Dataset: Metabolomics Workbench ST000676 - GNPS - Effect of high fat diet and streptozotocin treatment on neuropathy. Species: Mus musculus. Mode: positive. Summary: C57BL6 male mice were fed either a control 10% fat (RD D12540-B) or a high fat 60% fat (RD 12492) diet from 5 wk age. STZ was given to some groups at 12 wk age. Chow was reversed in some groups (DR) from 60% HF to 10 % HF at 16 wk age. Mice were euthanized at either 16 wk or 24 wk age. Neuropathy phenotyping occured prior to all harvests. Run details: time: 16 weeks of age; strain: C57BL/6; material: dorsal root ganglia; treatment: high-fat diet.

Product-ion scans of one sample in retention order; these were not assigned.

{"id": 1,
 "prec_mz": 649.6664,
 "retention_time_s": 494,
 "mz_array": [252.269, 253.272, 264.269, 265.271, 282.279, 283.283, 385.385, 619.622, 631.622, 647.558],
 "intensity_array": [13, 9, 61, 43, 8, 6, 3, 29, 100, 3]}

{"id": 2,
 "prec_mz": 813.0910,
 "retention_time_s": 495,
 "mz_array": [264.269, 265.272, 266.274, 620.626, 630.620, 631.624, 632.628, 634.640, 650.640, 794.684],
 "intensity_array": [31, 24, 7, 9, 13, 18, 100, 10, 63, 21]}

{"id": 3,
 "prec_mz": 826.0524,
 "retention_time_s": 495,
 "mz_array": [262.258, 263.256, 626.635, 627.631, 645.633, 664.663, 766.625, 807.690, 808.705, 815.702],
 "intensity_array": [11, 9, 7, 15, 31, 12, 10, 100, 8, 17]}

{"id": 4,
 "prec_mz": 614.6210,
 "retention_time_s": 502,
 "mz_array": [264.269, 313.274, 327.292, 341.305, 579.533, 597.543, 614.619],
 "intensity_array": [23, 45, 7, 45, 100, 7, 30]}

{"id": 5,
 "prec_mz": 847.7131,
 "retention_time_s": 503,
 "mz_array": [184.073, 185.076, 186.077, 650.642, 662.611, 668.652, 812.677, 830.704],
 "intensity_array": [35, 12, 9, 42, 19, 100, 4, 90]}

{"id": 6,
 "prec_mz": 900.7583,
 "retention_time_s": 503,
 "mz_array": [632.631, 715.659, 794.683, 795.691, 812.690, 813.710, 840.592, 840.694, 842.651, 900.760],
 "intensity_array": [6, 10, 12, 12, 7, 6, 6, 6, 7, 100]}

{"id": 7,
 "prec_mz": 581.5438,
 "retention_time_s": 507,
 "mz_array": [268.301, 269.303, 286.315, 312.327, 313.275, 313.329, 339.290, 563.539, 563.597, 581.542],
 "intensity_array": [54, 49, 10, 15, 26, 11, 10, 31, 100, 14]}

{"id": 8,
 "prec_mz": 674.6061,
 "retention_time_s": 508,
 "mz_array": [203.184, 217.197, 297.256, 315.271, 389.306, 639.554, 639.585, 657.576, 657.638, 674.606],
 "intensity_array": [4, 5, 10, 11, 26, 19, 21, 93, 5, 100]}

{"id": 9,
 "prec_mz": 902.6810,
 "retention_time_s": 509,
 "mz_array": [184.072, 652.654, 717.675, 814.710, 844.678],
 "intensity_array": [7, 4, 12, 4, 100]}

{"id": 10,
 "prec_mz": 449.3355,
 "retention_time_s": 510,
 "mz_array": [59.062, 355.421, 449.337],
 "intensity_array": [41, 5, 100]}

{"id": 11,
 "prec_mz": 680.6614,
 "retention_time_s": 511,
 "mz_array": [263.237, 383.317, 407.317, 409.332, 439.205, 495.265, 551.328, 575.504, 607.390, 663.456],
 "intensity_array": [4, 43, 63, 5, 5, 22, 24, 67, 33, 100]}

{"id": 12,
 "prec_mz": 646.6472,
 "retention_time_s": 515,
 "mz_array": [252.268, 264.269, 278.284, 282.276, 361.273, 368.426, 382.409, 616.636, 628.643, 646.643],
 "intensity_array": [1, 17, 2, 3, 2, 2, 1, 1, 6, 100]}

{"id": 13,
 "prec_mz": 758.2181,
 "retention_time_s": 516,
 "mz_array": [147.065, 184.073, 221.084, 281.050, 341.018, 355.067, 415.035, 429.094, 503.107, 758.220],
 "intensity_array": [2, 6, 3, 12, 8, 3, 5, 6, 11, 100]}

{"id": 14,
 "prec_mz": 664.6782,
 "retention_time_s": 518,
 "mz_array": [264.271, 440.206, 495.265, 496.266, 551.328, 552.328, 608.392, 646.644, 646.692, 664.674],
 "intensity_array": [14, 12, 23, 42, 13, 60, 100, 49, 17, 99]}

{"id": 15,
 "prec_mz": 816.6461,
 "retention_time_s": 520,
 "mz_array": [184.073, 185.076, 636.657, 654.667, 675.628],
 "intensity_array": [35, 4, 5, 9, 100]}

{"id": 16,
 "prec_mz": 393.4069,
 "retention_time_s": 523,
 "mz_array": [149.022, 150.026, 151.028, 167.033, 168.036, 169.039, 262.147, 281.159, 376.258, 393.410],
 "intensity_array": [100, 93, 59, 11, 10, 8, 8, 11, 14, 92]}

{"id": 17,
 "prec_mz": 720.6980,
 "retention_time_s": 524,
 "mz_array": [421.329, 423.350, 579.532, 601.519, 605.551, 662.690, 685.622, 703.582, 703.620, 720.695],
 "intensity_array": [88, 74, 16, 100, 43, 12, 5, 11, 16, 25]}

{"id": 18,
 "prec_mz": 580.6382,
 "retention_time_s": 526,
 "mz_array": [301.143, 302.146, 522.563, 524.541, 548.577, 562.615, 563.566, 580.635],
 "intensity_array": [6, 5, 1, 3, 35, 4, 2, 100]}

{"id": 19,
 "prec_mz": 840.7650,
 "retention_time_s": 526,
 "mz_array": [264.269, 292.300, 642.655, 660.666, 678.675, 822.719],
 "intensity_array": [15, 5, 15, 44, 6, 100]}

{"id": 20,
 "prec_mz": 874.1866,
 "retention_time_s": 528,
 "mz_array": [124.999, 184.073, 185.075, 689.643, 870.918],
 "intensity_array": [5, 100, 17, 7, 4]}

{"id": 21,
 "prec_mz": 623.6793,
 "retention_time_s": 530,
 "mz_array": [88.114, 536.575, 623.681],
 "intensity_array": [13, 100, 41]}

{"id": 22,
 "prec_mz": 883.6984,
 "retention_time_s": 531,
 "mz_array": [184.074, 711.623, 835.619, 872.711, 873.712, 883.703],
 "intensity_array": [8, 6, 9, 100, 5, 30]}

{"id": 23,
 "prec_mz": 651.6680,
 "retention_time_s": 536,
 "mz_array": [264.268, 265.272, 282.280, 615.625, 633.638],
 "intensity_array": [24, 17, 4, 12, 100]}

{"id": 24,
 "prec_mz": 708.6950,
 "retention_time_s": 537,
 "mz_array": [59.064, 263.238, 407.316, 409.332, 411.347, 435.348, 575.504, 603.533, 632.638, 708.693],
 "intensity_array": [10, 2, 29, 45, 27, 11, 11, 60, 4, 100]}

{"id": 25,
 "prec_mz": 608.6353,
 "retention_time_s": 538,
 "mz_array": [240.264, 268.298, 286.314, 340.356, 521.535, 550.597, 590.620, 591.593, 606.696, 608.632],
 "intensity_array": [1, 15, 3, 6, 1, 6, 15, 2, 1, 100]}

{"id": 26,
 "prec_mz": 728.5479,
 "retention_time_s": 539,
 "mz_array": [339.288, 386.264, 390.282, 587.548, 630.616, 710.586, 711.359, 711.475, 711.620, 728.559],
 "intensity_array": [29, 2, 14, 10, 3, 5, 3, 2, 2, 100]}

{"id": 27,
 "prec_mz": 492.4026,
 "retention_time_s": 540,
 "mz_array": [60.084, 102.128, 404.384, 492.409],
 "intensity_array": [4, 100, 3, 57]}

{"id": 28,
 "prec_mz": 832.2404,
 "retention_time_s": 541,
 "mz_array": [184.073, 281.050, 355.068, 415.048, 575.499, 647.599, 689.652, 690.644, 691.651, 832.240],
 "intensity_array": [4, 7, 19, 3, 4, 5, 4, 37, 32, 100]}

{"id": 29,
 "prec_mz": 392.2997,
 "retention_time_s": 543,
 "mz_array": [71.088, 149.024, 150.026, 167.034, 168.037, 279.159, 280.162],
 "intensity_array": [4, 100, 52, 15, 7, 4, 8]}

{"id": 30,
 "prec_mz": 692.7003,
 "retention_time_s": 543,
 "mz_array": [59.062, 301.141, 302.145, 413.268, 414.267, 414.456, 577.517, 634.638, 675.496, 692.705],
 "intensity_array": [4, 16, 11, 33, 50, 6, 82, 4, 4, 100]}
